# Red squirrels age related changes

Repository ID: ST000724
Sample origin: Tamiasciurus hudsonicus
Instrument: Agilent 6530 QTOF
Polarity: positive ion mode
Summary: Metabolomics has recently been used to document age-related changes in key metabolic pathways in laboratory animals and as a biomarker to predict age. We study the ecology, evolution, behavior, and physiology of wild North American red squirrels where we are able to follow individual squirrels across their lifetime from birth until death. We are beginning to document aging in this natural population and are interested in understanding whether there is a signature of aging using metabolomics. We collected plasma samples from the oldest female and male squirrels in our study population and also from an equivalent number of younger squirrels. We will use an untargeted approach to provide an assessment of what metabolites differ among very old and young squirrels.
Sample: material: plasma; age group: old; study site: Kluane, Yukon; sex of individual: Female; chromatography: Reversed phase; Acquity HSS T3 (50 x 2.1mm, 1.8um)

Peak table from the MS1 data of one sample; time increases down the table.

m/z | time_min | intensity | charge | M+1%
330.264 | 19.06 | 1.2e4 | - | -
550.316 | 19.07 | 5.6e3 | 1 | 37
479.335 | 19.08 | 1.2e4 | 1 | 30
321.180 | 19.08 | 4.9e3 | - | -
461.324 | 19.08 | 3.9e3 | 1 | 40
519.330 | 19.09 | 1.0e4 | 1 | 35
237.151 | 19.09 | 6.9e3 | - | -
375.218 | 19.09 | 5.6e3 | - | -
319.211 | 19.10 | 8.1e3 | - | -
333.223 | 19.10 | 4.6e3 | - | -
291.165 | 19.10 | 7.0e3 | - | -
389.230 | 19.11 | 1.1e4 | 1 | 29
355.238 | 19.11 | 6.1e3 | - | -
307.190 | 19.12 | 5.0e3 | - | -
604.328 | 19.12 | 4.4e3 | - | -
371.220 | 19.12 | 3.8e3 | - | -
309.211 | 19.12 | 3.8e3 | - | -
365.231 | 19.13 | 7.3e3 | - | -
167.143 | 19.13 | 7.1e3 | - | -
359.219 | 19.13 | 6.9e3 | - | -
331.216 | 19.13 | 5.5e3 | 1 | 30
227.165 | 19.14 | 8.9e3 | - | -
333.212 | 19.14 | 7.4e3 | 1 | 24
405.226 | 19.14 | 4.1e3 | - | -
303.231 | 19.16 | 7.0e3 | 1 | 24
321.219 | 19.16 | 6.8e3 | - | -
343.225 | 19.17 | 2.6e4 | 1 | 22
576.330 | 19.17 | 4.4e3 | 1 | 37
143.961 | 19.18 | 9.2e3 | - | -
370.295 | 19.18 | 6.8e3 | - | -
343.296 | 19.21 | 2.6e4 | 1 | 22
349.231 | 19.21 | 4.2e3 | 1 | 32
369.216 | 19.23 | 5.0e3 | - | -
362.290 | 19.23 | 3.9e3 | - | -
97.970 | 19.24 | 5.3e3 | - | -
299.201 | 19.25 | 5.9e3 | - | -
371.224 | 19.25 | 3.8e3 | - | -
167.090 | 19.28 | 1.2e4 | - | -
387.216 | 19.31 | 1.0e4 | 1 | 27
279.231 | 19.34 | 4.9e3 | - | -
349.233 | 19.35 | 5.8e3 | - | -
355.238 | 19.35 | 4.8e3 | 1 | 28
389.231 | 19.35 | 1.2e4 | 1 | 28
281.175 | 19.36 | 8.3e3 | 1 | 16
253.181 | 19.37 | 4.1e3 | 1 | 25
241.181 | 19.37 | 4.1e3 | - | -
172.977 | 19.38 | 9.7e3 | - | -
128.987 | 19.38 | 6.2e3 | - | -
319.223 | 19.39 | 9.3e3 | 1 | 26
126.979 | 19.39 | 7.8e3 | - | -
142.967 | 19.39 | 4.4e3 | - | -
158.998 | 19.40 | 1.1e4 | - | -
351.222 | 19.40 | 6.0e3 | - | -
113.964 | 19.40 | 3.9e3 | - | -
606.342 | 19.41 | 5.5e3 | 1 | 38
253.189 | 19.41 | 4.1e3 | 1 | 16
331.203 | 19.42 | 7.9e3 | - | -
373.209 | 19.43 | 1.1e4 | 1 | 23
527.333 | 19.44 | 4.3e3 | 1 | 38
400.304 | 19.45 | 4.0e3 | 1 | 39
401.173 | 19.46 | 6.4e3 | - | -
273.186 | 19.46 | 4.7e3 | 1 | 20
363.247 | 19.47 | 9.2e3 | 1 | 30
339.200 | 19.47 | 7.5e3 | 1 | 28
391.247 | 19.47 | 5.0e3 | - | -
403.213 | 19.48 | 7.0e3 | 1 | 28
258.243 | 19.49 | 1.5e4 | 1 | 17
576.330 | 19.49 | 4.9e3 | 1 | 42
267.159 | 19.50 | 1.4e4 | - | -
347.220 | 19.50 | 5.5e3 | - | -
207.602 | 19.50 | 5.8e3 | 2 | 24
228.116 | 19.50 | 5.1e3 | 2 | 39
331.195 | 19.52 | 1.0e4 | 1 | 24
309.206 | 19.52 | 9.0e3 | 1 | 23
343.225 | 19.52 | 7.5e3 | 1 | 24
303.230 | 19.52 | 5.3e3 | - | -
321.239 | 19.52 | 4.0e3 | - | -
110.009 | 19.53 | 4.2e3 | - | -
182.985 | 19.54 | 8.5e3 | 1 | 9
235.168 | 19.54 | 4.3e3 | - | -
355.197 | 19.55 | 4.0e3 | - | -
261.183 | 19.56 | 1.1e4 | 1 | 18
265.168 | 19.56 | 5.1e3 | - | -
279.228 | 19.57 | 4.7e3 | 1 | 22
512.336 | 19.58 | 7.1e3 | 1 | 30
421.196 | 19.59 | 1.8e4 | 1 | 25
337.234 | 19.59 | 1.2e4 | - | -
427.192 | 19.59 | 4.0e3 | 1 | 35
317.212 | 19.60 | 2.6e4 | 1 | 25
319.226 | 19.60 | 1.5e4 | 1 | 23
695.449 | 19.60 | 1.5e4 | 1 | 46
371.220 | 19.60 | 1.2e4 | 1 | 27
373.229 | 19.60 | 9.2e3 | - | -
255.210 | 19.60 | 8.7e3 | 1 | 24
173.132 | 19.60 | 6.7e3 | - | -
707.448 | 19.60 | 5.7e3 | 1 | 50
277.212 | 19.60 | 5.0e3 | - | -
331.215 | 19.60 | 4.4e3 | - | -
338.256 | 19.60 | 3.8e3 | - | -
190.599 | 19.60 | 4.9e3 | 2 | 27
321.218 | 19.61 | 4.3e3 | - | -
97.970 | 19.62 | 5.5e3 | - | -
263.169 | 19.63 | 4.6e3 | 1 | 23
303.159 | 19.64 | 1.8e4 | 1 | 20
351.218 | 19.64 | 1.1e4 | 1 | 24
265.176 | 19.65 | 8.2e3 | 1 | 19
643.418 | 19.66 | 4.9e3 | - | -
558.318 | 19.66 | 4.9e3 | 1 | 38
420.278 | 19.67 | 7.9e3 | - | -
371.213 | 19.68 | 1.2e4 | 1 | 22
556.302 | 19.68 | 1.2e4 | 1 | 35
286.637 | 19.68 | 8.3e3 | 1 | 16
391.246 | 19.68 | 7.0e3 | 1 | 28
518.338 | 19.68 | 5.4e3 | - | -
565.307 | 19.69 | 6.6e3 | - | -
576.330 | 19.72 | 7.0e3 | 1 | 34
313.236 | 19.74 | 6.6e3 | 1 | 27
355.192 | 19.76 | 8.5e3 | 1 | 28
405.229 | 19.76 | 4.3e3 | - | -
492.274 | 19.76 | 4.0e3 | 1 | 36
513.321 | 19.77 | 9.7e3 | 1 | 38
396.309 | 19.77 | 5.0e3 | - | -
291.196 | 19.78 | 2.4e4 | 1 | 23
267.194 | 19.80 | 2.2e4 | - | -
227.201 | 19.80 | 1.7e4 | 1 | 19
315.232 | 19.80 | 6.0e3 | - | -
479.338 | 19.80 | 5.7e3 | 1 | 37
343.226 | 19.80 | 6.6e3 | - | -
209.190 | 19.80 | 6.2e3 | 1 | 16
373.231 | 19.80 | 6.1e3 | - | -
347.217 | 19.81 | 4.0e3 | - | -
184.987 | 19.82 | 7.6e3 | - | -
309.204 | 19.83 | 2.4e4 | 1 | 20
267.664 | 19.83 | 6.8e3 | - | -
319.228 | 19.85 | 1.1e4 | 1 | 26
299.201 | 19.85 | 8.3e3 | 1 | 25
317.213 | 19.85 | 1.9e4 | 1 | 25
235.170 | 19.85 | 1.7e4 | 1 | 21
289.211 | 19.85 | 6.8e3 | 1 | 26
271.206 | 19.85 | 4.6e3 | 1 | 26
221.153 | 19.85 | 4.4e3 | - | -
207.602 | 19.85 | 4.1e3 | - | -
286.638 | 19.86 | 1.2e4 | - | -
361.234 | 19.86 | 5.1e3 | 1 | 27
556.303 | 19.87 | 1.4e4 | 1 | 33
261.148 | 19.87 | 1.1e4 | - | -
303.230 | 19.87 | 8.0e3 | 1 | 20
239.166 | 19.87 | 4.9e3 | - | -
352.248 | 19.87 | 4.8e3 | - | -
334.219 | 19.87 | 4.0e3 | - | -
167.013 | 19.88 | 6.3e3 | - | -
441.317 | 19.88 | 4.7e3 | - | -
263.167 | 19.88 | 4.2e3 | - | -
297.241 | 19.90 | 7.3e3 | - | -
355.246 | 19.90 | 1.5e4 | 1 | 22
258.280 | 19.90 | 7.3e3 | - | -
363.248 | 19.92 | 1.1e4 | 1 | 29
492.274 | 19.92 | 5.0e3 | - | -
578.345 | 19.93 | 7.0e3 | 1 | 36
365.232 | 19.94 | 1.5e4 | 1 | 21
251.199 | 19.95 | 1.2e4 | 1 | 18
142.967 | 19.95 | 3.9e3 | - | -
351.217 | 19.96 | 7.4e3 | - | -
265.180 | 19.96 | 6.6e3 | 1 | 16
311.122 | 19.97 | 4.4e3 | 1 | 25
278.641 | 19.98 | 4.7e3 | - | -
185.153 | 19.98 | 4.6e3 | - | -
587.358 | 19.98 | 4.2e3 | - | -
420.279 | 19.99 | 2.4e4 | - | -
287.644 | 19.99 | 4.4e3 | 2 | 32
422.266 | 19.99 | 4.1e3 | - | -
443.246 | 20.00 | 3.9e3 | 1 | 37
518.325 | 20.00 | 1.2e4 | 1 | 46
516.326 | 20.00 | 9.1e3 | 1 | 38
421.261 | 20.01 | 1.4e4 | - | -
263.199 | 20.01 | 9.5e3 | 1 | 23
367.245 | 20.01 | 8.9e3 | 1 | 33
205.195 | 20.02 | 7.8e3 | 1 | 17
607.337 | 20.02 | 5.7e3 | - | -
349.235 | 20.02 | 5.5e3 | 1 | 28
580.328 | 20.02 | 4.1e3 | - | -
581.300 | 20.02 | 3.8e3 | - | -
371.212 | 20.03 | 1.2e4 | 1 | 24
465.346 | 20.03 | 1.2e4 | 1 | 27
851.553 | 20.03 | 4.9e3 | 1 | 63
837.552 | 20.03 | 4.6e3 | 1 | 64
287.207 | 20.03 | 4.6e3 | - | -
691.441 | 20.03 | 4.4e3 | 1 | 51
597.333 | 20.03 | 4.1e3 | - | -
612.293 | 20.03 | 4.0e3 | - | -
565.306 | 20.04 | 2.6e4 | 1 | 35
961.699 | 20.04 | 1.9e4 | 1 | 65
445.330 | 20.04 | 1.1e4 | 1 | 36
463.342 | 20.04 | 1.1e4 | - | -
622.305 | 20.04 | 6.8e3 | 1 | 42
379.247 | 20.04 | 5.1e3 | - | -
299.120 | 20.04 | 4.8e3 | 1 | 23
352.244 | 20.04 | 4.3e3 | - | -
743.523 | 20.04 | 4.1e3 | - | -
252.133 | 20.04 | 3.9e3 | - | -
351.221 | 20.05 | 9.3e3 | - | -
309.199 | 20.05 | 5.1e3 | - | -
662.384 | 20.05 | 4.8e3 | 1 | 49
291.192 | 20.05 | 4.1e3 | - | -
476.279 | 20.06 | 4.1e3 | 1 | 48
347.221 | 20.07 | 4.0e3 | - | -
289.182 | 20.10 | 5.1e3 | 1 | 28
155.106 | 20.10 | 4.2e3 | - | -
372.311 | 20.10 | 6.4e3 | - | -
556.302 | 20.11 | 1.1e4 | 1 | 33
286.637 | 20.12 | 7.0e3 | - | -
267.194 | 20.13 | 7.1e3 | - | -
356.278 | 20.13 | 4.3e3 | - | -
464.285 | 20.14 | 7.5e3 | - | -
195.602 | 20.14 | 5.9e3 | 2 | 26
343.231 | 20.14 | 4.0e3 | - | -
175.089 | 20.15 | 1.5e4 | 2 | 21
349.179 | 20.15 | 1.2e4 | - | -
558.319 | 20.15 | 1.1e4 | - | -
396.164 | 20.15 | 4.8e3 | - | -
406.172 | 20.15 | 4.3e3 | - | -
355.191 | 20.15 | 4.3e3 | - | -
261.148 | 20.15 | 1.3e4 | 1 | 16
239.166 | 20.15 | 7.0e3 | - | -
518.325 | 20.16 | 8.5e3 | 1 | 41
395.241 | 20.16 | 6.2e3 | - | -
101.060 | 20.20 | 5.8e3 | - | -
432.331 | 20.20 | 4.4e3 | - | -
539.356 | 20.20 | 2.3e4 | 1 | 33
111.044 | 20.20 | 1.2e4 | - | -
297.142 | 20.20 | 8.9e3 | - | -
185.002 | 20.20 | 7.4e3 | - | -
354.138 | 20.20 | 6.9e3 | - | -
344.132 | 20.20 | 6.8e3 | 1 | 27
226.039 | 20.20 | 6.0e3 | - | -
57.071 | 20.20 | 4.4e3 | - | -
561.338 | 20.20 | 4.1e3 | - | -
241.181 | 20.21 | 1.9e4 | 1 | 16
421.255 | 20.21 | 1.3e4 | 1 | 26
71.086 | 20.21 | 5.7e3 | - | -
338.171 | 20.21 | 5.6e3 | - | -
305.183 | 20.21 | 5.4e3 | - | -
365.140 | 20.21 | 4.7e3 | - | -
615.388 | 20.21 | 4.0e3 | 1 | 40
356.149 | 20.21 | 3.8e3 | - | -
249.185 | 20.22 | 9.2e3 | 1 | 18
617.403 | 20.22 | 8.0e3 | 1 | 37
613.369 | 20.22 | 4.2e3 | 1 | 36
365.231 | 20.23 | 1.9e4 | 1 | 24
167.026 | 20.24 | 6.8e3 | - | -
199.605 | 20.24 | 5.2e3 | 2 | 35
361.234 | 20.24 | 4.2e3 | - | -
665.401 | 20.24 | 4.1e3 | - | -
149.022 | 20.24 | 3.8e3 | - | -
211.134 | 20.25 | 1.1e4 | 1 | 16
669.433 | 20.25 | 1.1e4 | 1 | 43
667.418 | 20.25 | 7.8e3 | 1 | 43
695.448 | 20.25 | 7.4e3 | 1 | 55
661.400 | 20.25 | 4.8e3 | 1 | 47
357.275 | 20.25 | 4.2e3 | - | -
387.216 | 20.25 | 2.0e4 | 1 | 22
330.264 | 20.25 | 1.6e4 | - | -
277.216 | 20.25 | 1.4e4 | 1 | 21
195.138 | 20.25 | 1.1e4 | - | -
309.240 | 20.25 | 6.7e3 | - | -
213.153 | 20.25 | 5.3e3 | - | -
331.241 | 20.25 | 4.5e3 | - | -
355.189 | 20.25 | 4.5e3 | - | -
263.163 | 20.26 | 2.3e4 | - | -
227.166 | 20.26 | 1.4e4 | 1 | 15
351.196 | 20.26 | 9.9e3 | - | -
331.236 | 20.26 | 5.0e3 | - | -
173.122 | 20.26 | 4.3e3 | - | -
176.096 | 20.26 | 3.9e3 | 2 | 27
625.323 | 20.27 | 1.1e4 | 1 | 33
155.107 | 20.27 | 5.5e3 | - | -
289.251 | 20.28 | 6.7e3 | 1 | 26
536.336 | 20.30 | 2.6e4 | 1 | 30
287.236 | 20.30 | 5.4e3 | - | -
518.324 | 20.30 | 4.9e3 | 1 | 36
288.251 | 20.30 | 4.7e3 | - | -
269.225 | 20.30 | 4.0e3 | 1 | 27
321.211 | 20.30 | 4.0e3 | 1 | 27
403.244 | 20.30 | 5.7e3 | 1 | 29
310.236 | 20.30 | 4.7e3 | - | -
345.240 | 20.31 | 2.0e4 | 1 | 23
560.336 | 20.31 | 6.1e3 | - | -
225.150 | 20.32 | 2.1e4 | 1 | 17
305.243 | 20.32 | 7.5e3 | - | -
346.241 | 20.32 | 4.3e3 | - | -
279.201 | 20.33 | 5.0e3 | - | -
291.196 | 20.34 | 4.4e3 | - | -
179.143 | 20.35 | 1.3e4 | 1 | 17
635.379 | 20.35 | 4.0e3 | - | -
577.373 | 20.35 | 3.8e3 | - | -
357.209 | 20.35 | 7.0e3 | 1 | 28
419.241 | 20.35 | 4.7e3 | 1 | 31
347.249 | 20.35 | 4.5e3 | 1 | 27
385.237 | 20.36 | 8.5e3 | - | -
425.231 | 20.36 | 7.8e3 | 1 | 30
167.013 | 20.36 | 6.9e3 | - | -
325.194 | 20.36 | 6.4e3 | - | -
261.149 | 20.39 | 9.6e3 | 1 | 16
391.246 | 20.40 | 1.1e4 | 1 | 26
261.147 | 20.40 | 8.8e3 | 1 | 17
239.166 | 20.40 | 6.6e3 | - | -
221.154 | 20.40 | 6.4e3 | - | -
279.230 | 20.40 | 1.3e4 | 1 | 20
297.243 | 20.40 | 1.1e4 | 1 | 29
315.252 | 20.40 | 1.0e4 | 1 | 22
177.105 | 20.40 | 4.8e3 | 2 | 22
409.221 | 20.42 | 2.3e4 | 1 | 23
373.236 | 20.42 | 2.2e4 | 1 | 25
404.265 | 20.43 | 5.8e3 | - | -
369.224 | 20.43 | 5.0e3 | 1 | 24
295.198 | 20.44 | 7.4e3 | 1 | 21
266.209 | 20.44 | 7.1e3 | - | -
367.241 | 20.44 | 4.9e3 | - | -
379.245 | 20.44 | 3.8e3 | 1 | 34
333.239 | 20.45 | 2.2e4 | 1 | 24
389.231 | 20.45 | 1.6e4 | 1 | 28
244.227 | 20.45 | 8.3e3 | 1 | 22
285.222 | 20.45 | 6.3e3 | - | -
347.220 | 20.45 | 1.3e4 | 1 | 27
291.195 | 20.45 | 1.3e4 | 1 | 17
255.201 | 20.45 | 7.6e3 | - | -
251.199 | 20.45 | 4.9e3 | - | -
407.242 | 20.46 | 8.4e3 | - | -
325.236 | 20.46 | 5.6e3 | - | -
317.212 | 20.47 | 2.6e4 | - | -
343.226 | 20.47 | 2.3e4 | 1 | 23
366.239 | 20.47 | 6.1e3 | - | -
321.241 | 20.47 | 4.6e3 | - | -
273.220 | 20.49 | 3.9e3 | 1 | 25
376.305 | 20.50 | 4.6e3 | - | -
428.213 | 20.50 | 3.8e3 | 2 | 45
516.326 | 20.51 | 9.8e3 | 1 | 36
833.429 | 20.51 | 7.2e3 | - | -
345.226 | 20.51 | 5.4e3 | - | -
609.326 | 20.52 | 7.2e3 | 1 | 40
255.208 | 20.52 | 6.2e3 | 1 | 28
320.229 | 20.52 | 4.3e3 | - | -
200.201 | 20.53 | 7.2e3 | 1 | 19
205.195 | 20.54 | 1.8e4 | 1 | 17
416.265 | 20.54 | 8.1e3 | - | -
295.224 | 20.55 | 4.7e3 | - | -
109.065 | 20.55 | 4.1e3 | - | -
277.210 | 20.59 | 6.3e3 | - | -
560.335 | 20.60 | 7.9e3 | 1 | 37
279.218 | 20.60 | 4.1e3 | - | -
691.404 | 20.60 | 1.5e4 | 1 | 39
347.253 | 20.60 | 1.3e4 | 1 | 27
457.366 | 20.60 | 7.8e3 | 1 | 33
422.326 | 20.60 | 5.6e3 | - | -
287.645 | 20.60 | 4.7e3 | - | -
357.210 | 20.60 | 4.7e3 | 1 | 26
431.275 | 20.61 | 6.0e3 | - | -
163.076 | 20.61 | 4.6e3 | - | -
633.400 | 20.61 | 3.8e3 | 1 | 49
455.335 | 20.62 | 1.2e4 | 1 | 30
558.318 | 20.62 | 8.7e3 | 1 | 35
365.137 | 20.63 | 2.1e4 | 1 | 25
433.351 | 20.63 | 5.9e3 | - | -
361.239 | 20.63 | 4.8e3 | 1 | 27
341.211 | 20.63 | 4.5e3 | - | -
344.279 | 20.64 | 1.0e4 | - | -
309.241 | 20.64 | 7.6e3 | 1 | 33
371.221 | 20.64 | 6.9e3 | 1 | 27
255.211 | 20.66 | 3.8e3 | - | -
262.181 | 20.67 | 7.6e3 | - | -
336.250 | 20.68 | 8.0e3 | - | -
421.200 | 20.68 | 7.7e3 | - | -
220.118 | 20.68 | 6.4e3 | 2 | 28
683.479 | 20.68 | 5.2e3 | 1 | 48
199.604 | 20.68 | 4.9e3 | 2 | 30
273.222 | 20.69 | 8.9e3 | 1 | 23
637.444 | 20.69 | 7.9e3 | 1 | 40
289.248 | 20.69 | 6.6e3 | 1 | 24
717.432 | 20.69 | 5.3e3 | 1 | 47
709.462 | 20.69 | 5.1e3 | 1 | 43
387.221 | 20.69 | 4.6e3 | - | -
669.433 | 20.70 | 2.2e4 | 1 | 44
398.327 | 20.70 | 5.4e3 | - | -
219.111 | 20.70 | 4.1e3 | 2 | 35
357.272 | 20.70 | 4.3e3 | - | -
277.216 | 20.71 | 1.9e4 | 1 | 21
261.221 | 20.71 | 1.1e4 | - | -
643.418 | 20.71 | 7.3e3 | 1 | 43
259.206 | 20.71 | 5.1e3 | 1 | 19
357.205 | 20.71 | 4.9e3 | - | -
198.597 | 20.71 | 4.5e3 | - | -
300.290 | 20.72 | 6.5e3 | - | -
351.235 | 20.73 | 4.5e3 | - | -
704.412 | 20.73 | 3.8e3 | 1 | 59
289.162 | 20.74 | 8.0e3 | - | -
443.241 | 20.75 | 1.1e4 | 1 | 29
291.197 | 20.75 | 4.0e3 | - | -
328.249 | 20.77 | 7.3e3 | - | -
125.096 | 20.77 | 6.8e3 | - | -
349.173 | 20.77 | 6.0e3 | - | -
